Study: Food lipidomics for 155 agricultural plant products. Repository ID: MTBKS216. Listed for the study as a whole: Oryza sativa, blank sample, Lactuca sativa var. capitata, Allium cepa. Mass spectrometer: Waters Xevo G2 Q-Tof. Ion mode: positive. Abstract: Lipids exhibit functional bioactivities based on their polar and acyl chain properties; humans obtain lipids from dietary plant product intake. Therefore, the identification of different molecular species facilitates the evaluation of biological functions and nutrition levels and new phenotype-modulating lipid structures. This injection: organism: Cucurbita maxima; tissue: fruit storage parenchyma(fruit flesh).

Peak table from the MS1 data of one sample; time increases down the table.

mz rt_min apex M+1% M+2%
681.5117 2.66 3.9e2 - -
790.5321 2.66 3.7e2 - -
603.4421 2.66 3.2e2 - -
786.5278 2.67 7.6e2 - -
850.5495 2.67 7.0e2 - -
850.5910 2.67 6.5e2 - -
800.5284 2.67 5.9e2 - -
848.5360 2.67 5.0e2 - -
827.5295 2.67 4.4e2 - -
701.4790 2.67 4.3e2 - -
849.5140 2.67 4.1e2 - -
914.5504 2.67 3.0e2 - -
969.6191 2.67 9.1e2 - -
935.5796 2.67 6.6e2 - -
852.5994 2.67 5.6e2 - -
872.5236 2.67 3.9e2 - -
991.5524 2.67 1.5e3 - -
612.4664 2.67 1.2e3 - -
848.6098 2.67 1.1e3 - -
774.5222 2.67 1.1e3 - -
328.3199 2.67 9.5e2 - -
1297.7481 2.67 8.2e2 - -
629.4655 2.67 5.6e2 - -
991.6518 2.68 9.5e2 - -
815.5749 2.68 8.9e2 - -
860.5990 2.68 6.4e2 - -
830.5574 2.68 6.3e2 - -
782.5131 2.68 3.9e2 - -
799.5254 2.68 3.6e2 - -
781.5068 2.68 3.3e2 - -
846.5809 2.68 9.7e2 - -
784.5140 2.68 7.0e2 - -
743.5083 2.68 6.4e2 - -
1006.6174 2.68 6.2e2 - -
809.5431 2.68 4.5e2 - -
849.5350 2.68 3.7e2 - -
835.5831 2.68 3.2e2 - -
742.4944 2.69 1.3e3 50 53
170.1276 2.69 5.6e2 - -
989.6133 2.69 5.1e2 - -
804.5473 2.69 4.1e2 - -
619.4523 2.69 4.0e2 - -
765.5124 2.69 3.7e2 65 -
1072.8861 2.69 3.5e2 - -
973.5330 2.69 3.3e2 - -
717.4776 2.69 3.1e2 - -
848.5977 2.69 1.0e3 - -
832.5614 2.69 5.4e2 - -
833.5551 2.69 5.1e2 - -
716.5045 2.69 4.9e2 - -
997.6135 2.69 4.0e2 - -
805.5027 2.69 3.5e2 - -
175.1459 2.69 3.0e2 - -
629.4764 2.70 9.4e2 - -
828.5224 2.70 9.3e2 - -
775.5426 2.70 8.3e2 - -
798.5384 2.70 8.2e2 - -
822.5351 2.70 6.9e2 - -
1099.6440 2.70 6.5e2 - -
853.5657 2.70 5.4e2 69 -
645.4587 2.70 4.4e2 - -
209.1538 2.70 4.0e2 - -
936.5803 2.70 3.5e2 - -
625.4452 2.70 3.4e2 - -
171.1476 2.70 3.2e2 - -
845.5838 2.71 7.5e2 - -
852.5698 2.71 5.3e2 - -
1153.7053 2.71 5.1e2 - -
992.5417 2.71 4.9e2 - -
391.2787 2.71 3.5e2 - -
844.5643 2.72 1.4e3 - -
806.5447 2.72 7.8e2 - -
1006.6442 2.72 7.0e2 - -
631.4932 2.72 6.6e2 - -
808.5122 2.72 6.3e2 - -
817.5026 2.72 5.3e2 - -
800.5611 2.72 4.4e2 - -
1294.7318 2.72 3.7e2 - -
790.5576 2.72 3.7e2 - -
809.5397 2.72 3.6e2 - -
1133.6698 2.73 1.5e3 - -
807.5258 2.73 1.4e3 - -
645.4739 2.73 8.9e2 47 -
630.4812 2.73 6.2e2 - -
1008.6564 2.73 4.2e2 - -
680.5075 2.73 4.1e2 - -
595.4745 2.73 3.2e2 - -
864.5966 2.73 2.8e2 - -
613.4802 2.74 1.4e3 38 -
964.6277 2.74 1.2e3 50 29
808.5468 2.74 8.7e2 - -
1155.6212 2.74 8.6e2 75 -
777.5148 2.74 8.4e2 70 -
860.5761 2.74 7.3e2 64 -
786.5384 2.74 6.3e2 - -
830.5130 2.74 4.9e2 - -
962.6047 2.74 3.9e2 - -
865.5444 2.74 3.7e2 - -
188.9607 2.74 3.5e2 - -
834.5123 2.75 5.9e2 - -
1099.6691 2.75 5.8e2 - -
969.5489 2.75 5.5e2 - -
867.5906 2.75 5.0e2 - -
848.5169 2.76 1.3e3 54 -
1140.6394 2.76 1.0e3 - -
567.3919 2.76 6.8e2 - -
170.1322 2.76 4.2e2 - -
744.5096 2.76 3.5e2 - -
823.5314 2.76 2.9e2 - -
776.5097 2.77 9.9e2 - -
847.4906 2.77 7.5e2 - -
629.4905 2.77 5.5e2 - -
973.5516 2.77 3.6e2 - -
815.4919 2.78 1.3e3 33 -
968.5851 2.78 1.1e3 - -
631.4740 2.78 6.9e2 - -
149.9284 2.78 6.5e2 - -
847.5319 2.78 4.4e2 - -
852.5914 2.78 4.4e2 - -
886.5902 2.78 3.1e2 - -
611.4612 2.79 1.3e3 - -
688.4885 2.79 6.8e2 - -
804.5351 2.79 6.8e2 63 -
842.5273 2.79 5.2e2 - -
785.5113 2.79 4.1e2 - -
587.4699 2.79 3.8e2 - -
995.5946 2.80 7.5e2 - -
867.6085 2.80 5.0e2 - -
861.5703 2.80 4.4e2 - -
496.3966 2.80 3.1e2 - -
602.4352 2.81 1.5e3 - -
834.5394 2.81 6.1e2 - -
271.2766 2.81 2.9e2 - -
831.5623 2.81 8.1e2 - -
860.5522 2.81 7.1e2 - -
874.5336 2.81 5.8e2 - -
1138.6443 2.81 4.2e2 - -
683.5276 2.81 3.3e2 - -
790.5440 2.82 9.8e2 - -
629.4598 2.82 8.1e2 - -
565.4025 2.82 5.3e2 - -
442.3504 2.82 4.9e2 - -
806.5184 2.82 4.5e2 - -
854.6099 2.82 3.6e2 - -
808.5619 2.82 3.5e2 - -
445.3717 2.82 3.1e2 - -
829.5811 2.82 1.1e3 - -
470.3796 2.82 1.1e3 - -
858.5398 2.82 1.0e3 - -
843.5815 2.82 7.0e2 - -
572.4777 2.82 6.2e2 - -
746.4793 2.82 5.8e2 - -
491.3638 2.82 5.8e2 - -
469.3789 2.82 5.8e2 - -
868.5990 2.82 3.4e2 - -
830.5522 2.82 1.5e3 - -
840.5615 2.82 9.9e2 - -
1137.6378 2.82 8.3e2 - -
190.9575 2.82 6.6e2 - -
188.9595 2.82 6.2e2 - -
611.4527 2.82 5.4e2 - -
836.5718 2.82 4.9e2 - -
857.5226 2.82 3.5e2 - -
859.5100 2.82 3.5e2 - -
311.2354 2.83 1.6e3 - -
566.3877 2.83 9.9e2 - -
797.5410 2.83 7.3e2 - -
688.4828 2.83 7.3e2 - -
645.4710 2.83 5.9e2 - -
603.4408 2.83 5.8e2 - -
244.1889 2.83 4.8e2 - -
746.5109 2.83 4.6e2 - -
445.3630 2.83 1.0e3 - -
149.9312 2.83 7.8e2 - -
808.5264 2.83 5.0e2 - -
995.5605 2.83 4.1e2 - -
531.3997 2.83 3.9e2 - -
858.5745 2.83 3.8e2 - -
850.5676 2.83 2.9e2 - -
830.5664 2.84 1.6e3 - -
567.4263 2.84 1.0e3 - -
1299.7740 2.84 5.1e2 - -
787.5086 2.84 3.4e2 - -
861.5972 2.84 3.1e2 - -
772.5168 2.84 3.1e2 - -
279.1576 2.84 3.0e2 - -
284.2943 2.84 1.5e3 20 -
760.4972 2.84 1.3e3 - -
1298.7387 2.84 7.0e2 - -
698.5219 2.84 4.4e2 - -
628.4737 2.84 2.8e2 - -
759.4725 2.85 1.4e3 - -
991.6290 2.85 1.3e3 - -
595.4761 2.85 3.0e2 - -
975.5688 2.87 1.3e3 81 -
759.4965 2.87 1.1e3 - -
966.6329 2.87 1.0e3 - -
757.5295 2.87 9.6e2 60 -
791.5339 2.87 9.2e2 - -
954.6188 2.87 6.4e2 - -
